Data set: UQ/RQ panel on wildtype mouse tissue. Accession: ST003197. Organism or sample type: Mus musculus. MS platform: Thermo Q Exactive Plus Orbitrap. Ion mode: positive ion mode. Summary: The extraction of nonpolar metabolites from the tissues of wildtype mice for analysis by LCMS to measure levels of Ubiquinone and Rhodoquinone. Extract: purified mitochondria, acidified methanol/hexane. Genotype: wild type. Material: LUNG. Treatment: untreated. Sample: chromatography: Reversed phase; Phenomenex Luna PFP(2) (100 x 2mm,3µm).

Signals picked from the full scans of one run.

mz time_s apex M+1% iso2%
846.613 157 1.3e4 - -
928.773 158 5.5e4 52 -
736.578 158 3.8e4 - -
816.710 158 3.5e4 - -
914.762 158 1.4e4 - -
926.759 158 4.6e4 61 -
830.553 158 3.0e4 47 -
870.705 158 4.3e4 - -
922.727 158 3.7e4 84 -
804.554 158 3.2e4 - -
866.674 158 2.9e4 56 -
954.791 158 2.3e4 - -
896.707 158 1.4e4 - -
617.433 158 1.6e4 - -
948.737 158 1.4e4 61 -
805.557 159 1.6e4 - -
648.455 159 3.5e4 - -
829.556 159 3.4e4 - -
924.743 159 1.8e4 45 -
763.606 159 5.0e4 - -
785.586 159 4.2e4 - -
812.643 159 4.8e4 - -
858.596 159 4.0e4 42 -
892.681 159 2.4e4 - -
838.650 159 2.3e4 - -
820.614 159 1.9e4 - -
950.756 159 1.7e4 - -
617.426 159 1.4e4 40 -
871.710 159 2.5e4 51 -
774.605 159 1.7e4 - -
665.463 160 2.0e4 - -
649.458 160 2.0e4 - -
860.619 160 1.4e4 - -
902.752 160 3.3e4 - -
874.738 160 2.7e4 - -
746.594 160 1.8e4 - -
793.586 160 2.4e4 - -
768.560 160 1.8e4 - -
893.679 160 1.5e4 - -
820.605 160 2.0e4 - -
952.776 160 1.9e4 - -
845.691 160 4.2e4 - -
833.251 160 1.8e4 - -
746.587 160 1.8e4 38 -
886.765 161 2.5e4 - -
720.560 161 1.5e4 - -
955.793 161 1.3e4 - -
848.627 161 2.0e4 - -
834.271 161 2.0e4 - -
813.522 161 2.3e4 - -
814.701 162 2.3e4 - -
880.600 162 1.4e4 - -
846.614 162 2.1e4 - -
752.532 162 1.5e4 - -
833.244 162 2.1e4 - -
838.560 162 1.5e4 - -
814.529 163 1.4e4 - -
846.620 163 1.7e4 - -
837.562 164 3.1e4 - -
838.536 164 1.8e4 - -
813.534 165 2.2e4 - -
819.597 165 1.8e4 - -
814.533 166 1.7e4 - -
841.572 167 1.7e4 53 -
816.691 168 2.0e4 - -
871.698 168 1.4e4 - -
813.516 168 2.0e4 - -
645.514 168 1.8e4 - -
804.560 169 2.0e4 - -
834.257 169 2.0e4 - -
838.557 169 1.6e4 - -
722.506 170 1.7e4 61 -
814.678 170 2.3e4 - -
866.678 170 2.3e4 - -
774.600 170 1.7e4 - -
746.579 171 1.6e4 - -
768.565 171 2.0e4 - -
746.588 171 1.8e4 - -
838.661 171 2.1e4 - -
846.624 171 1.9e4 - -
884.747 171 1.5e4 - -
798.542 171 1.4e4 - -
817.680 172 1.5e4 - -
834.271 172 1.9e4 - -
608.491 172 1.6e4 - -
804.553 172 5.0e4 - -
813.692 172 4.8e4 - -
845.690 172 4.2e4 - -
952.774 172 2.1e4 58 -
846.658 172 1.4e4 - -
649.521 172 3.4e4 - -
848.632 172 2.1e4 - -
892.681 172 3.2e4 - -
814.552 172 2.0e4 - -
732.553 172 1.9e4 - -
770.581 172 1.3e4 - -
631.499 172 2.5e4 - -
805.557 172 2.3e4 - -
669.462 172 1.9e4 - -
875.728 172 1.7e4 - -
887.761 172 1.6e4 - -
679.500 172 1.5e4 - -
866.669 172 4.3e4 60 26
793.583 172 2.3e4 - -
954.793 172 2.2e4 - -
651.528 172 1.9e4 51 -
709.518 172 1.8e4 50 -
722.502 172 1.8e4 - -
948.743 173 2.5e4 53 -
603.451 173 2.5e4 - -
659.459 173 1.9e4 - -
781.553 173 5.4e4 - -
950.757 173 2.9e4 65 -
838.673 173 2.1e4 - -
834.246 173 1.6e4 - -
680.484 173 3.2e4 - -
871.715 173 2.3e4 - -
697.468 173 2.1e4 - -
854.571 173 1.7e4 - -
660.474 173 1.5e4 - -
860.617 173 1.3e4 - -
607.486 173 3.9e4 - -
650.516 173 3.3e4 - -
911.557 173 1.4e4 - -
872.561 173 1.3e4 - -
837.644 173 3.8e4 - -
687.417 173 2.1e4 - -
893.686 173 1.9e4 - -
794.590 173 1.8e4 56 -
841.564 173 1.4e4 - -
886.764 174 2.6e4 - -
894.695 174 1.8e4 39 -
874.739 174 2.5e4 - -
896.709 174 1.5e4 - -
955.789 174 1.5e4 - -
824.562 174 1.4e4 - -
848.613 174 1.4e4 - -
720.566 174 1.4e4 - -
774.599 174 1.6e4 - -
764.605 174 1.4e4 - -
746.594 174 1.8e4 - -
714.467 174 1.7e4 70 -
796.548 174 1.3e4 - -
902.752 174 3.2e4 - -
837.566 174 2.8e4 - -
820.606 175 1.9e4 49 -
679.498 175 1.5e4 - -
848.631 175 1.7e4 - -
812.623 176 2.7e4 - -
814.701 176 2.2e4 - -
820.611 176 1.6e4 - -
813.510 176 1.7e4 - -
892.663 176 1.5e4 - -
838.556 177 1.5e4 - -
841.574 177 1.6e4 56 -
837.560 178 3.2e4 - -
813.536 178 2.2e4 - -
752.533 178 1.3e4 - -
812.513 179 3.6e4 - -
837.532 183 3.5e4 - -
910.540 183 1.4e4 - -
814.532 187 1.3e4 - -
813.693 192 3.1e4 - -
837.559 192 3.0e4 - -
880.592 194 1.4e4 - -
832.591 196 1.5e4 - -
812.517 200 4.1e4 - -
814.701 201 2.1e4 - -
837.533 209 3.7e4 - -
833.244 210 2.1e4 - -
834.255 227 2.2e4 - -
907.606 231 1.4e4 - -
630.553 232 1.4e4 - -
837.560 232 3.8e4 - -
846.617 233 2.8e4 - -
635.460 233 1.4e4 - -
606.553 234 2.7e4 30 -
604.538 234 1.9e4 - -
721.566 234 1.4e4 - -
899.736 235 1.6e4 - -
910.549 235 1.5e4 - -
634.541 235 2.4e4 - -
912.780 235 2.4e4 59 -
860.611 235 2.2e4 52 -
862.635 235 2.1e4 - -
824.614 235 1.9e4 - -
795.600 235 1.6e4 - -
653.547 235 1.6e4 - -
873.709 235 1.4e4 - -
950.759 236 4.8e4 55 -
820.611 236 4.6e4 49 31
804.554 236 4.5e4 50 -
848.633 236 4.4e4 54 -
914.770 236 4.2e4 - -
884.756 236 3.7e4 55 -
872.727 236 3.7e4 - -
894.699 236 3.6e4 - -
941.794 236 3.5e4 48 -
746.597 236 3.4e4 43 -
978.793 236 3.4e4 52 33
948.743 236 3.3e4 51 -
940.777 236 2.9e4 - -
976.777 236 2.9e4 50 -
896.715 236 2.9e4 45 -
868.689 236 2.7e4 - -
898.747 236 2.3e4 - -
817.685 236 2.3e4 - -
635.452 236 2.2e4 - -
824.629 236 2.2e4 - -
889.578 236 1.8e4 - -
858.727 236 1.8e4 - -
693.530 236 1.7e4 - -
842.667 236 1.7e4 - -
798.548 236 1.6e4 - -
863.626 236 1.4e4 - -
915.762 237 2.2e4 - -
833.260 237 1.7e4 - -
674.485 237 1.6e4 - -
819.603 237 2.8e4 - -
860.747 237 1.6e4 - -
603.536 238 5.1e4 - -
720.567 238 3.0e4 - -
882.608 238 1.6e4 - -
692.418 238 1.4e4 - -
846.634 239 3.8e4 - -
692.527 239 3.6e4 - -
834.468 239 1.7e4 - -
812.640 240 3.7e4 - -
815.553 240 1.6e4 - -
746.584 240 3.6e4 - -
768.561 240 3.6e4 48 -
833.441 240 3.3e4 - -
854.576 240 2.0e4 52 -
915.776 240 1.9e4 - -
834.250 240 1.6e4 - -
647.358 240 1.5e4 - -
693.541 241 2.8e4 - -
669.332 241 1.9e4 - -
841.545 242 5.4e4 - -
777.569 242 2.1e4 63 -
692.408 242 3.3e4 - -
749.537 243 3.5e4 - -
726.544 243 2.8e4 45 -
659.516 243 2.3e4 - -
820.629 243 2.2e4 - -
920.692 243 1.6e4 - -
646.469 243 1.4e4 - -
776.572 243 4.2e4 - -
738.504 243 3.7e4 49 -
767.547 243 2.9e4 - -
875.751 243 2.1e4 - -
630.461 243 1.8e4 - -
714.541 243 1.8e4 - -
622.435 243 1.8e4 - -
815.540 243 1.4e4 - -
753.524 244 2.5e4 - -
820.485 244 1.4e4 - -
723.512 245 4.8e4 - -
796.633 245 3.7e4 - -
703.535 245 3.1e4 - -
642.363 245 3.0e4 - -
636.474 245 2.6e4 - -
952.586 245 2.1e4 - -
604.382 245 2.8e4 - -
611.181 245 2.6e4 - -
938.449 245 2.3e4 40 -
854.590 246 2.6e4 - -
842.541 246 2.4e4 - -
662.405 246 1.7e4 - -
864.500 246 1.6e4 - -
662.504 246 1.5e4 - -
606.459 247 4.5e4 - -
618.422 247 3.1e4 - -
646.487 247 1.8e4 - -
799.561 247 1.6e4 - -
823.605 247 1.5e4 - -
666.463 247 1.4e4 - -
689.521 247 4.4e4 - -
746.575 247 4.1e4 - -
682.484 247 2.6e4 - -
737.550 247 2.3e4 - -
614.368 247 1.8e4 - -
622.450 247 1.8e4 - -
638.657 247 1.7e4 - -
877.669 247 1.5e4 - -
918.658 247 1.4e4 - -
878.504 248 5.3e4 - -
879.495 248 3.0e4 - -
795.444 248 2.7e4 - -
721.477 248 2.6e4 - -
650.499 248 2.1e4 - -
778.216 248 1.8e4 - -
803.598 248 1.6e4 - -
890.645 248 1.5e4 - -
679.486 248 4.7e4 - -
674.508 248 3.8e4 - -
839.127 248 3.4e4 35 -
839.640 248 3.2e4 - -
745.586 248 3.0e4 - -
696.524 248 2.8e4 - -
908.538 248 2.6e4 69 -
624.463 248 1.8e4 - -
757.578 248 1.8e4 - -
605.469 248 1.7e4 - -
853.598 248 1.6e4 - -
660.488 249 5.5e4 - -
723.041 249 5.4e4 21 -
832.638 249 5.1e4 - -
714.548 249 4.4e4 - -
818.615 249 4.1e4 53 -
876.663 249 4.0e4 - -
740.546 249 3.9e4 - -
615.478 249 3.9e4 - -
846.629 249 3.6e4 59 -
704.522 249 3.6e4 - -
804.613 249 3.5e4 - -
781.594 249 3.0e4 - -
754.523 249 2.7e4 - -
775.594 249 2.7e4 - -
880.661 249 2.7e4 - -
921.714 249 2.3e4 - -
737.052 249 1.9e4 - -
649.983 249 1.6e4 - -
623.461 249 1.5e4 - -
992.725 249 1.4e4 - -
781.078 250 5.4e4 22 -
675.505 250 2.9e4 - -
749.554 250 2.8e4 - -
605.387 250 2.8e4 - -
964.722 250 2.4e4 - -
710.499 250 2.4e4 - -
647.471 250 2.1e4 - -
828.620 250 2.1e4 - -
641.472 250 1.9e4 - -
861.635 250 1.7e4 - -
827.610 250 1.4e4 - -
635.989 250 4.3e4 - -
687.549 250 4.3e4 - -
701.546 250 3.7e4 - -
693.452 250 3.4e4 - -
671.500 250 3.3e4 - -
684.556 250 3.3e4 - -
881.289 250 2.5e4 - -
731.421 250 2.0e4 - -
627.479 250 1.9e4 - -
826.617 250 1.8e4 - -
664.003 250 1.7e4 - -
723.048 251 4.8e4 - -
653.343 251 4.6e4 - -
868.658 251 3.7e4 - -
790.601 251 3.5e4 - -
608.480 251 3.3e4 - -
638.539 251 3.1e4 - -
753.505 251 2.9e4 75 -
920.706 251 2.7e4 - -
687.382 251 2.6e4 - -
605.407 251 2.6e4 - -
611.351 251 2.5e4 - -
701.396 251 2.3e4 - -
817.610 251 1.9e4 - -
632.636 251 1.9e4 41 -
948.701 251 1.9e4 - -
641.545 251 1.7e4 - -
622.436 251 1.6e4 - -
757.452 251 1.4e4 - -
800.590 251 3.0e4 - -
655.370 251 2.0e4 41 -
890.646 251 1.7e4 - -
757.464 251 1.4e4 - -
629.513 252 4.8e4 - -
626.487 252 4.1e4 - -
774.432 252 3.0e4 - -
910.681 252 1.8e4 - -
620.962 252 1.4e4 - -
694.028 253 5.3e4 - -
610.498 253 4.2e4 41 -
745.566 253 3.0e4 - -
668.527 253 2.6e4 - -
682.494 253 2.3e4 - -
697.515 253 2.3e4 - -
641.480 253 2.1e4 - -
897.162 253 2.1e4 - -
655.486 253 1.9e4 - -
905.681 253 1.8e4 - -
722.044 253 1.8e4 - -
916.656 253 1.8e4 - -
665.008 253 4.8e4 - -
701.550 253 4.3e4 - -
810.105 253 3.8e4 - -
904.698 253 3.6e4 - -
925.672 253 3.4e4 - -
770.605 253 3.0e4 - -
631.468 253 2.9e4 - -
767.529 253 2.8e4 - -
747.560 253 2.7e4 - -
668.543 253 2.5e4 - -
862.650 253 2.5e4 - -
968.687 253 2.3e4 - -
713.442 253 2.0e4 - -
775.449 253 1.4e4 - -
